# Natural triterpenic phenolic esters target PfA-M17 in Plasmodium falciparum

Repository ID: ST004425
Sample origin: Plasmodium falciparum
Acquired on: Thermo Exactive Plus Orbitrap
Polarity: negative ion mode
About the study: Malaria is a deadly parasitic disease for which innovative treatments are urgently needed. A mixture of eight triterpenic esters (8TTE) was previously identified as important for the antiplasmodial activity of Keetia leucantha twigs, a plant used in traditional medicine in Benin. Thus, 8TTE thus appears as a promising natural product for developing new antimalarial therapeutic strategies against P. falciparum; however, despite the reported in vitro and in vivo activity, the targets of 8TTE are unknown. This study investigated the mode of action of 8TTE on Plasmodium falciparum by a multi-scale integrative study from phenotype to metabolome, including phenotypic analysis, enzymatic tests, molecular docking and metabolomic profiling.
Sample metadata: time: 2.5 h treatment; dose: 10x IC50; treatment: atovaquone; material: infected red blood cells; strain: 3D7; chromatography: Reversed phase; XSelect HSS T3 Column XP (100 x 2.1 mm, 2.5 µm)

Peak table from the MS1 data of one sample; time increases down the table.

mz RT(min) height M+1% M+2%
389.301 19.71 7.2e5 - -
265.180 19.71 6.9e5 - -
584.462 19.71 6.8e5 - -
527.368 19.71 6.2e5 - -
510.389 19.71 6.0e5 - -
396.237 19.71 5.3e5 - -
581.524 19.71 4.9e5 - -
554.415 19.71 4.8e5 - -
682.498 19.71 4.8e5 - -
321.194 19.71 4.7e5 - -
345.274 19.71 4.4e5 - -
443.347 19.71 4.0e5 - -
365.243 19.71 2.4e6 18 -
439.352 19.71 2.2e6 29 -
314.233 19.71 2.1e6 18 -
485.394 19.71 1.8e6 27 -
342.263 19.71 1.2e6 - -
514.420 19.71 9.4e5 - -
250.152 19.71 8.2e5 - -
343.223 19.71 8.1e5 - -
598.441 19.71 7.5e5 - -
480.342 19.71 7.1e5 - -
546.410 19.71 6.4e5 - -
542.415 19.71 5.9e5 - -
346.258 19.71 5.2e5 - -
290.188 19.71 4.7e5 - -
417.332 19.71 4.5e5 - -
265.191 19.72 3.7e6 16 -
608.535 19.73 1.8e6 38 -
389.316 19.73 1.2e6 - -
596.462 19.73 6.3e5 - -
556.431 19.73 5.7e5 - -
333.217 19.73 3.8e5 - -
317.199 19.74 2.7e6 17 33
373.233 19.74 1.7e6 - -
401.256 19.74 8.2e5 - -
348.264 19.74 4.0e5 - -
654.504 19.74 4.0e5 - -
365.279 19.75 1.3e6 23 -
386.273 19.75 1.0e6 - -
324.253 19.75 6.7e5 - -
318.170 19.75 6.7e5 - -
508.373 19.75 6.0e5 - -
564.436 19.77 3.2e6 34 -
483.378 19.77 5.6e5 - -
262.180 19.78 1.7e6 18 -
388.231 19.78 1.0e6 - -
650.472 19.78 9.1e5 38 -
648.493 19.78 6.0e5 - -
608.462 19.78 4.5e5 - -
505.363 19.78 4.1e5 - -
565.420 19.79 4.2e6 33 -
583.431 19.79 1.0e6 31 -
577.420 19.79 8.8e5 - -
279.243 19.79 7.3e5 - -
299.269 19.79 6.2e5 - -
387.234 19.79 5.7e5 - -
638.509 19.79 5.0e5 - -
344.224 19.79 5.0e5 - -
562.420 19.79 5.0e5 - -
592.430 19.79 4.8e5 - -
622.477 19.79 4.2e5 - -
337.249 19.80 4.1e6 22 -
341.196 19.80 2.9e6 19 -
345.238 19.80 2.3e6 18 -
359.290 19.80 2.2e6 20 -
295.201 19.80 1.5e6 - -
553.420 19.80 1.4e6 28 -
535.410 19.80 7.8e5 - -
539.441 19.80 7.4e5 34 -
567.436 19.80 6.3e5 - -
636.493 19.80 6.2e5 - -
387.248 19.80 4.0e5 - -
620.460 19.80 4.0e5 - -
256.191 19.81 4.2e6 16 -
451.352 19.81 8.8e5 - -
619.467 19.81 6.1e5 - -
424.353 19.81 4.2e5 - -
410.301 19.81 3.9e5 - -
256.227 19.82 3.7e6 17 -
422.290 19.82 1.8e6 24 -
652.488 19.82 9.4e5 35 -
661.550 19.82 8.0e5 - -
337.212 19.82 7.9e5 - -
292.204 19.82 7.5e5 - -
306.183 19.82 7.4e5 - -
489.368 19.82 7.0e5 - -
591.436 19.82 5.6e5 - -
415.352 19.82 4.6e5 - -
368.290 19.82 4.5e5 - -
332.186 19.83 1.9e6 18 -
561.389 19.83 8.4e5 36 -
407.267 19.83 4.6e5 - -
325.201 19.84 1.2e6 - -
341.251 19.84 4.0e5 - -
605.451 19.84 3.9e5 - -
306.206 19.85 2.8e6 19 -
308.222 19.85 2.2e6 19 -
405.251 19.85 1.7e6 17 29
453.368 19.85 1.1e6 27 -
634.477 19.85 7.9e5 38 -
346.201 19.85 6.7e5 - -
331.215 19.85 5.5e5 - -
283.190 19.85 1.8e6 18 -
379.259 19.85 1.3e6 23 -
403.271 19.85 1.0e6 - -
340.259 19.85 5.4e5 - -
296.241 19.85 4.4e5 - -
424.305 19.85 3.9e5 - -
318.227 19.85 3.8e5 - -
388.269 19.86 1.3e6 21 -
372.229 19.86 8.0e5 - -
307.202 19.86 6.4e5 - -
308.199 19.86 4.5e5 - -
277.143 19.87 3.0e6 16 -
578.415 19.87 7.6e5 38 -
427.316 19.88 2.4e6 27 -
321.217 19.88 7.8e5 - -
250.144 19.88 5.8e5 - -
372.293 19.88 4.7e5 - -
380.290 19.88 4.0e5 - -
439.280 19.89 7.0e5 - -
400.316 19.89 5.5e5 - -
378.227 19.90 1.8e6 25 -
385.306 19.90 1.7e6 22 -
295.238 19.91 2.0e6 - -
383.327 19.91 1.5e6 22 -
297.217 19.92 3.3e6 19 -
320.222 19.92 3.2e6 20 -
415.316 19.92 3.0e6 23 -
392.243 19.92 2.7e6 22 -
332.222 19.92 2.1e6 20 -
302.232 19.92 2.0e6 20 -
318.206 19.92 1.5e6 21 -
360.256 19.92 1.1e6 - -
356.279 19.92 1.1e6 - -
364.248 19.92 8.1e5 - -
293.175 19.92 6.3e5 - -
263.164 19.92 6.3e5 - -
385.225 19.92 5.7e5 - -
431.290 19.92 3.9e5 - -
379.214 19.92 3.9e5 - -
348.217 19.93 1.2e6 22 -
460.330 19.94 5.3e5 - -
372.249 19.94 4.1e5 - -
319.214 19.95 2.4e6 - -
484.374 19.95 1.3e6 33 -
359.210 19.95 9.9e5 - -
373.261 19.95 9.0e5 - -
321.212 19.95 7.9e5 - -
408.274 19.96 2.4e6 25 -
390.259 19.96 5.8e5 - -
301.212 19.96 4.0e5 - -
638.509 19.96 3.9e5 - -
441.295 19.97 1.9e6 26 -
336.194 19.97 7.8e5 - -
523.410 19.97 4.7e5 - -
399.248 19.98 1.6e6 20 -
548.441 19.98 1.2e6 32 -
582.446 19.98 7.6e5 - -
402.263 19.98 4.7e5 - -
338.305 19.98 4.0e5 - -
386.290 19.99 3.7e6 25 -
299.188 19.99 2.3e6 20 37
527.431 19.99 1.9e6 37 -
254.212 19.99 1.8e6 16 -
308.199 19.99 5.2e5 - -
650.509 19.99 4.9e5 - -
366.275 19.99 4.7e5 - -
360.274 19.99 3.9e5 - -
333.194 20.00 1.7e6 16 33
490.363 20.00 1.1e6 31 -
289.212 20.00 8.7e5 - -
426.296 20.00 4.6e5 - -
689.556 20.00 4.5e5 - -
414.248 20.00 3.9e5 - -
673.525 20.00 3.8e5 - -
425.337 20.00 2.6e6 26 -
524.368 20.00 6.2e5 - -
424.269 20.00 5.1e5 - -
546.426 20.00 4.1e5 - -
543.426 20.00 4.0e5 - -
635.546 20.01 6.4e5 42 -
387.249 20.01 5.7e5 - -
669.551 20.01 4.2e5 - -
451.280 20.02 6.7e5 - -
437.264 20.02 5.4e5 - -
336.253 20.03 1.8e6 19 -
441.368 20.03 7.0e5 - -
326.247 20.03 5.2e5 - -
262.180 20.04 3.8e6 17 -
378.264 20.04 1.5e6 24 -
496.410 20.04 7.1e5 - -
313.165 20.04 5.3e5 - -
437.373 20.04 4.4e5 - -
272.149 20.04 3.8e5 - -
301.204 20.05 2.4e6 17 35
288.217 20.05 1.6e6 16 -
345.238 20.05 1.2e6 - -
407.254 20.05 8.9e5 - -
492.379 20.05 4.0e5 - -
335.269 20.06 3.0e6 24 -
304.167 20.06 1.8e6 - -
315.228 20.06 1.5e6 16 -
403.235 20.06 1.3e6 - -
333.230 20.06 1.2e6 - -
495.342 20.06 6.3e5 - -
351.204 20.06 6.3e5 - -
306.164 20.06 6.1e5 - -
671.567 20.06 5.4e5 - -
562.420 20.06 5.0e5 - -
498.288 20.06 4.7e5 - -
579.447 20.06 4.2e5 - -
373.242 20.06 4.1e5 - -
320.199 20.07 2.4e6 18 32
449.301 20.07 1.9e6 27 -
344.199 20.07 1.6e6 20 31
361.248 20.07 1.2e6 - -
471.378 20.07 1.2e6 35 -
526.384 20.07 1.0e6 32 -
389.264 20.07 9.6e5 - -
493.327 20.07 8.9e5 - -
433.269 20.07 5.4e5 - -
564.436 20.07 4.6e5 - -
278.211 20.07 4.1e5 - -
319.238 20.07 4.0e5 - -
535.373 20.07 3.9e5 - -
297.225 20.07 3.8e5 - -
417.274 20.08 5.9e5 - -
465.368 20.09 2.2e6 29 -
457.399 20.09 8.6e5 30 -
384.274 20.09 7.0e5 - -
307.238 20.09 4.1e5 - -
358.259 20.10 4.2e6 19 -
479.384 20.10 3.1e6 33 -
296.222 20.10 2.1e6 - -
372.285 20.10 2.0e6 21 -
306.206 20.10 1.4e6 19 -
326.196 20.10 1.1e6 - -
415.280 20.10 9.8e5 - -
298.238 20.10 7.9e5 - -
457.327 20.10 6.6e5 - -
331.215 20.10 6.5e5 - -
321.254 20.10 6.0e5 - -
276.196 20.10 5.9e5 - -
351.300 20.10 5.6e5 - -
492.404 20.10 5.2e5 - -
402.248 20.10 5.1e5 - -
334.214 20.10 4.9e5 - -
445.352 20.10 4.9e5 - -
454.335 20.10 4.7e5 - -
391.236 20.10 4.1e5 - -
483.306 20.10 3.9e5 - -
592.431 20.11 6.3e5 - -
439.272 20.11 5.6e5 - -
333.217 20.11 3.9e5 - -
365.279 20.12 4.2e6 23 -
430.279 20.12 7.4e5 - -
361.269 20.13 3.1e6 15 -
401.256 20.13 2.7e6 17 34
461.301 20.13 1.4e6 24 -
301.248 20.13 9.3e5 - -
327.264 20.13 5.9e5 - -
287.233 20.13 4.8e5 - -
337.225 20.13 4.7e5 - -
396.274 20.14 2.6e6 - -
358.270 20.14 1.0e6 - -
258.196 20.14 1.0e6 - -
398.217 20.14 5.4e5 - -
434.289 20.14 8.0e5 - -
297.206 20.14 6.3e5 - -
372.230 20.14 4.4e5 - -
313.212 20.15 2.3e6 16 -
294.206 20.15 1.7e6 19 -
346.238 20.15 1.3e6 - -
261.196 20.15 9.3e5 - -
265.191 20.15 8.8e5 - -
511.373 20.15 7.8e5 - -
323.269 20.15 4.0e5 - -
469.290 20.15 4.0e5 - -
346.249 20.15 3.8e5 - -
373.233 20.16 1.7e6 18 -
338.269 20.16 1.5e6 22 -
465.295 20.16 1.3e6 26 -
448.305 20.16 1.2e6 - -
391.272 20.16 1.0e6 - -
654.540 20.16 8.6e5 44 -
636.493 20.16 8.3e5 - -
395.363 20.16 8.3e5 - -
433.344 20.16 7.7e5 - -
391.259 20.16 7.6e5 - -
430.327 20.16 7.3e5 - -
431.339 20.16 7.2e5 - -
349.189 20.16 5.4e5 - -
268.227 20.16 5.1e5 - -
447.285 20.16 4.8e5 - -
329.279 20.16 4.4e5 - -
567.436 20.16 3.9e5 - -
371.290 20.17 3.8e6 23 -
509.358 20.17 1.8e6 28 -
453.295 20.17 1.7e6 27 -
555.436 20.17 1.2e6 39 -
455.420 20.17 8.2e5 - -
311.269 20.17 7.1e5 - -
460.330 20.17 7.0e5 - -
251.176 20.17 6.7e5 - -
371.262 20.17 5.0e5 - -
400.232 20.17 4.4e5 - -
345.274 20.17 4.1e5 - -
379.267 20.17 3.9e5 - -
286.238 20.17 3.9e5 - -
626.509 20.17 3.8e5 - -
484.374 20.18 1.1e6 31 -
350.280 20.18 8.9e5 - -
255.207 20.18 6.9e5 - -
424.353 20.18 5.2e5 - -
347.246 20.18 4.0e5 - -
435.285 20.19 2.6e6 27 -
376.231 20.19 1.5e6 - -
526.457 20.19 1.4e6 32 -
331.227 20.19 9.8e5 - -
410.290 20.19 8.1e5 - -
429.368 20.19 7.7e5 - -
375.234 20.19 7.2e5 - -
482.358 20.19 7.0e5 - -
624.494 20.19 6.8e5 43 -
541.420 20.19 6.3e5 - -
441.404 20.19 5.9e5 - -
503.393 20.19 5.3e5 - -
306.183 20.19 4.8e5 - -
499.373 20.19 4.3e5 - -
482.330 20.19 4.1e5 - -
268.155 20.19 4.1e5 - -
497.358 20.19 3.9e5 - -
550.420 20.19 3.9e5 - -
565.420 20.19 3.8e5 - -
375.264 20.20 2.9e6 24 -
422.290 20.20 2.9e6 24 -
262.180 20.20 2.1e6 16 -
405.274 20.20 1.7e6 27 -
640.488 20.20 1.7e6 41 -
622.477 20.20 1.6e6 40 -
330.263 20.20 7.9e5 - -
596.426 20.20 6.2e5 - -
464.300 20.20 4.8e5 - -
424.305 20.20 4.2e5 - -
291.197 20.20 4.1e5 - -
349.285 20.20 4.1e5 - -
706.535 20.20 3.8e5 - -
465.368 20.21 3.6e6 30 -
380.243 20.21 1.8e6 23 -
708.514 20.21 4.8e5 - -
537.425 20.22 3.9e6 36 -
405.251 20.22 2.2e6 17 29
455.384 20.22 1.6e6 27 -
347.233 20.22 1.4e6 - -
570.446 20.22 1.1e6 30 -
398.290 20.22 1.0e6 - -
277.227 20.22 8.6e5 - -
469.436 20.22 7.1e5 - -
515.332 20.22 6.7e5 - -
356.279 20.22 6.1e5 - -
328.229 20.22 4.8e5 - -
497.394 20.22 4.4e5 - -
368.290 20.22 4.3e5 - -
496.399 20.22 3.8e5 - -
429.295 20.23 3.9e6 24 -
408.274 20.23 3.0e6 28 -
401.300 20.23 2.3e6 21 -
412.269 20.23 2.2e6 25 -
473.277 20.23 1.8e6 30 36
390.264 20.23 1.5e6 - -
455.311 20.23 1.4e6 28 -
386.290 20.23 1.2e6 - -
447.321 20.23 6.6e5 - -
580.467 20.23 5.4e5 - -
408.310 20.23 4.8e5 - -
360.273 20.23 4.7e5 - -
491.288 20.23 4.7e5 - -
388.225 20.23 3.8e5 - -
554.524 20.24 1.5e6 34 -
252.160 20.24 1.3e6 - -
400.324 20.24 1.3e6 - -
339.300 20.24 8.3e5 - -
493.363 20.24 7.6e5 32 -
470.394 20.24 7.3e5 - -
497.321 20.24 7.1e5 - -
302.188 20.25 3.1e6 19 32
346.201 20.25 2.3e6 19 -
310.238 20.25 1.3e6 - -
355.267 20.25 1.1e6 - -
459.367 20.25 5.5e5 - -
362.253 20.25 5.4e5 - -
593.524 20.25 4.2e5 - -
566.451 20.25 4.2e5 - -
350.232 20.26 3.6e6 23 -
345.230 20.26 2.6e6 16 34
410.253 20.26 1.3e6 - -
444.306 20.26 7.2e5 - -
413.373 20.26 5.0e5 - -
